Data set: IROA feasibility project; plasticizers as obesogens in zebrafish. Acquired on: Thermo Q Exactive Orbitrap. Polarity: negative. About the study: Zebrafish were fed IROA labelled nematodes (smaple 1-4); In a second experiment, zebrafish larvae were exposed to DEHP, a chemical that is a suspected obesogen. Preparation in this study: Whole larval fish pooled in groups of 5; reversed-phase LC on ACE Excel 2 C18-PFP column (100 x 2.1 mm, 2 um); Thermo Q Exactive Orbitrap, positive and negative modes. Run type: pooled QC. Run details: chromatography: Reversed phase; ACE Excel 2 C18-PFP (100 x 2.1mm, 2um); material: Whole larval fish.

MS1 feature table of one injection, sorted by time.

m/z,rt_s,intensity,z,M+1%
184.026,1022,5.1e4,-,-
174.055,1022,4.7e4,-,-
162.031,1022,4.1e4,-,-
163.039,1022,3.1e4,-,-
188.047,1022,2.2e4,-,-
189.042,1022,4.5e4,-,-
212.058,1022,2.8e4,-,-
159.043,1022,6.8e4,-,-
175.026,1022,3.7e4,-,-
185.034,1022,3.0e4,-,-
208.051,1022,2.9e4,-,-
178.050,1022,1.9e4,-,-
194.047,1022,1.4e5,-,-
138.010,1022,1.3e5,-,-
171.031,1022,1.3e5,-,-
126.010,1022,1.3e5,-,-
153.033,1022,1.2e5,-,-
166.041,1022,9.6e4,-,-
193.039,1022,9.2e4,-,-
153.020,1022,9.0e4,-,-
195.042,1022,9.0e4,-,-
206.047,1022,8.8e4,-,-
112.007,1022,8.7e4,-,-
192.032,1022,8.4e4,-,-
139.030,1022,8.4e4,-,-
208.063,1022,8.3e4,-,-
135.020,1022,8.3e4,-,-
183.031,1022,8.1e4,-,-
185.047,1022,7.8e4,-,-
152.025,1022,7.6e4,-,-
183.067,1022,7.0e4,-,-
152.013,1022,6.4e4,-,-
179.024,1022,6.3e4,-,-
167.024,1022,6.3e4,-,-
197.047,1022,6.3e4,-,-
169.027,1022,6.3e4,-,-
168.056,1022,6.2e4,-,-
169.015,1022,6.1e4,-,-
178.028,1022,6.0e4,-,-
207.042,1022,6.0e4,-,-
195.055,1022,5.8e4,-,-
181.040,1022,5.7e4,-,-
101.014,1022,5.6e4,-,-
161.035,1022,5.5e4,-,-
193.052,1022,5.3e4,-,-
109.016,1022,5.1e4,-,-
220.063,1022,4.9e4,-,-
108.949,1022,4.8e4,-,-
148.027,1022,4.8e4,-,-
180.044,1022,4.7e4,-,-
221.058,1022,4.6e4,-,-
182.060,1022,4.6e4,-,-
195.067,1022,4.5e4,-,-
148.015,1022,4.4e4,-,-
168.021,1022,4.4e4,-,-
195.031,1022,4.3e4,-,-
152.940,1022,4.1e4,-,-
194.035,1022,3.8e4,-,-
193.027,1022,3.4e4,-,-
166.027,1022,3.3e4,-,-
207.055,1022,3.3e4,-,-
160.015,1022,3.2e4,-,-
222.053,1022,3.2e4,-,-
235.074,1022,2.8e4,-,-
209.047,1022,2.8e4,-,-
224.058,1022,2.7e4,-,-
199.063,1022,2.4e4,-,-
209.069,1022,2.3e4,-,-
194.059,1022,2.2e4,-,-
208.038,1022,2.1e4,-,-
189.053,1022,1.9e4,-,-
223.063,1022,1.9e4,-,-
115.018,1023,9.2e4,-,-
81.004,1023,3.4e4,-,-
210.066,1023,5.8e4,-,-
94.012,1023,3.8e4,-,-
110.012,1023,3.6e4,-,-
98.012,1023,7.1e4,-,-
84.009,1023,5.3e4,-,-
148.034,1023,4.6e4,-,-
197.071,1023,4.0e4,-,-
212.082,1023,2.1e4,-,-
136.034,1023,1.9e4,-,-
77.014,1023,8.7e4,-,-
90.032,1023,2.3e4,-,-
133.999,1023,2.1e4,-,-
92.117,1023,2.0e4,-,-
161.059,1023,1.6e4,-,-
151.039,1024,1.7e4,-,-
148.003,1024,1.9e4,-,-
130.998,1024,1.6e4,-,-
80.033,1024,2.3e4,-,-
89.987,1024,1.9e4,-,-
115.992,1024,1.6e4,-,-
85.004,1025,1.4e5,-,-
136.028,1025,3.3e4,-,-
112.015,1025,4.0e4,-,-
87.019,1025,7.9e4,-,-
91.006,1025,3.8e4,-,-
114.031,1025,2.0e4,-,-
128.047,1026,2.3e4,-,-
114.007,1028,2.0e4,-,-
115.018,1028,1.7e4,-,-
80.974,1028,3.0e4,-,-
82.971,1029,1.5e4,-,-
93.009,1029,8.9e4,-,-
115.051,1029,3.8e4,-,-
192.991,1029,1.8e4,-,-
94.041,1030,3.5e4,-,-
73.016,1032,1.5e4,-,-
